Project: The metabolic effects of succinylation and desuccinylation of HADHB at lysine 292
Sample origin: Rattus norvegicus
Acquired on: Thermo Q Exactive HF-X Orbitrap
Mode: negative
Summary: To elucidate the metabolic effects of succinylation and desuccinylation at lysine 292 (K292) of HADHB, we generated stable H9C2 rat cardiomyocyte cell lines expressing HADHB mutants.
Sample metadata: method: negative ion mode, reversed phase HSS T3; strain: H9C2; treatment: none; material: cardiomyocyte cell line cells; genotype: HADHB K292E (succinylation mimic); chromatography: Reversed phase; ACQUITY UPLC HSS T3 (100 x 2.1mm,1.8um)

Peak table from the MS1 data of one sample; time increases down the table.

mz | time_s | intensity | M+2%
85.028 | 385 | 1.0e6 | -
130.050 | 385 | 9.9e5 | -
548.247 | 385 | 9.6e5 | -
353.233 | 385 | 9.2e5 | -
697.358 | 385 | 5.5e5 | -
480.310 | 386 | 4.9e6 | -
597.306 | 386 | 4.1e6 | -
766.535 | 386 | 3.8e6 | -
242.081 | 386 | 3.7e6 | -
724.528 | 386 | 3.5e6 | -
413.229 | 386 | 2.9e6 | -
840.577 | 386 | 2.6e6 | -
804.572 | 386 | 2.3e6 | -
193.123 | 386 | 1.8e6 | -
697.466 | 386 | 1.8e6 | -
453.010 | 386 | 1.6e6 | -
869.615 | 386 | 1.4e6 | -
739.539 | 386 | 1.2e6 | -
356.263 | 386 | 1.0e6 | -
508.342 | 386 | 1.0e6 | -
386.336 | 386 | 1.0e6 | -
688.546 | 386 | 9.5e5 | -
283.155 | 386 | 9.3e5 | -
802.591 | 386 | 8.8e5 | -
249.185 | 386 | 8.5e5 | -
181.122 | 386 | 7.2e5 | -
178.123 | 386 | 4.2e6 | -
215.164 | 386 | 2.2e6 | -
225.007 | 386 | 1.4e6 | -
129.037 | 386 | 9.0e5 | -
229.214 | 386 | 7.3e5 | -
90.955 | 386 | 4.9e5 | -
84.008 | 387 | 4.6e6 | -
193.159 | 387 | 1.8e6 | -
365.266 | 387 | 1.3e6 | -
255.160 | 387 | 9.4e5 | -
814.562 | 387 | 8.7e5 | -
243.062 | 387 | 8.3e5 | -
227.128 | 387 | 8.3e5 | -
261.112 | 387 | 8.0e5 | -
830.593 | 387 | 6.9e5 | -
146.036 | 388 | 2.0e6 | -
265.128 | 388 | 1.9e6 | -
149.009 | 388 | 1.5e6 | -
380.279 | 388 | 1.4e6 | -
604.189 | 388 | 9.5e5 | -
87.041 | 388 | 8.4e5 | -
117.055 | 388 | 6.4e5 | -
144.065 | 388 | 5.7e5 | -
255.197 | 389 | 5.2e6 | -
389.074 | 389 | 3.5e6 | -
167.020 | 389 | 3.1e6 | -
804.583 | 389 | 1.7e6 | -
824.574 | 389 | 1.3e6 | -
779.568 | 389 | 1.0e6 | -
349.216 | 389 | 1.0e6 | -
787.597 | 389 | 8.1e5 | -
718.527 | 389 | 7.3e5 | -
834.526 | 389 | 7.0e5 | -
209.154 | 389 | 6.7e5 | -
265.180 | 389 | 6.3e5 | -
118.968 | 389 | 5.5e5 | -
161.060 | 389 | 2.1e6 | -
247.218 | 389 | 1.6e6 | -
768.540 | 389 | 1.1e6 | -
427.051 | 389 | 1.0e6 | -
142.050 | 389 | 8.9e5 | -
225.062 | 389 | 7.7e5 | -
233.104 | 389 | 7.2e5 | -
530.283 | 389 | 6.2e5 | -
129.091 | 389 | 5.4e5 | -
311.223 | 390 | 4.8e6 | -
267.160 | 390 | 2.0e6 | -
293.159 | 390 | 1.8e6 | -
425.051 | 390 | 1.5e6 | -
725.535 | 390 | 1.2e6 | -
400.342 | 390 | 1.2e6 | -
241.036 | 390 | 9.0e5 | -
457.257 | 390 | 8.4e5 | -
179.034 | 390 | 8.1e5 | -
892.608 | 390 | 6.9e5 | -
237.058 | 390 | 6.8e5 | -
159.029 | 390 | 5.2e5 | -
327.217 | 391 | 3.2e6 | -
526.483 | 391 | 2.0e6 | -
794.560 | 391 | 1.0e6 | -
253.217 | 391 | 9.8e5 | -
265.090 | 391 | 8.9e5 | -
408.252 | 391 | 7.9e5 | -
417.321 | 391 | 6.7e5 | -
84.620 | 391 | 6.4e5 | -
674.517 | 391 | 5.6e5 | -
543.061 | 391 | 4.8e5 | -
478.294 | 392 | 5.9e6 | -
466.329 | 392 | 4.8e6 | -
225.149 | 392 | 3.7e6 | -
242.212 | 392 | 2.0e6 | -
241.144 | 392 | 1.7e6 | -
435.250 | 392 | 1.4e6 | -
181.159 | 392 | 1.2e6 | -
